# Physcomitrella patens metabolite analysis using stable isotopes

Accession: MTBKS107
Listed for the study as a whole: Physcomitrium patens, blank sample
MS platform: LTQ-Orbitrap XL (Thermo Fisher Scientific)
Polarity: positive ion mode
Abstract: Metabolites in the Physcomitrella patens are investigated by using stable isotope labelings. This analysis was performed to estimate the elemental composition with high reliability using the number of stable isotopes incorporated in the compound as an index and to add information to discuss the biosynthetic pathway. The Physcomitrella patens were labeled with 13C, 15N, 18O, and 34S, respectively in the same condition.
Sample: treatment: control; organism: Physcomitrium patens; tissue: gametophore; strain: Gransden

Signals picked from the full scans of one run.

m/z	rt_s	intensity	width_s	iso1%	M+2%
496.340	2557	6.0e4	19	24	-
835.533	2560	3.8e4	426	45	-
281.248	2568	2.5e4	248	-	-
280.263	2570	4.3e4	14	-	-
480.309	2579	3.5e4	14	23	-
546.356	2587	1.4e4	19	35	-
312.363	2590	3.7e4	16	21	-
291.199	2590	2.6e4	14	-	-
287.237	2592	3.2e4	14	-	-
379.284	2592	1.7e4	11	-	-
541.337	2592	1.4e4	14	46	-
886.516	2595	1.1e5	14	47	16
558.364	2595	7.1e4	14	28	-
523.327	2595	6.8e4	14	28	-
689.426	2595	6.4e4	14	42	-
527.373	2595	5.4e4	14	35	-
851.479	2595	3.8e4	14	45	-
869.489	2595	1.8e4	14	50	-
534.364	2601	7.7e4	14	28	-
499.327	2601	7.1e4	14	22	-
713.426	2601	2.2e4	14	45	-
517.337	2601	1.5e4	14	-	-
343.227	2603	2.1e4	16	21	-
355.284	2603	2.1e4	14	-	-
279.159	2606	2.0e4	16	16	-
853.563	2606	1.4e4	255	-	-
886.516	2617	5.2e4	13	46	-
689.426	2617	3.4e4	13	37	-
527.373	2617	2.5e4	13	33	-
851.479	2617	1.6e4	16	-	-
462.334	2622	4.4e4	326	11	-
558.364	2625	7.1e4	13	31	-
379.284	2625	4.3e4	13	22	-
541.337	2625	2.8e4	13	32	-
343.227	2630	2.5e4	13	26	-
463.327	2630	2.5e4	331	-	-
468.441	2633	6.3e4	11	27	-
102.091	2641	1.4e5	39	-	-
280.263	2641	8.3e4	22	16	-
534.364	2641	2.4e4	14	29	-
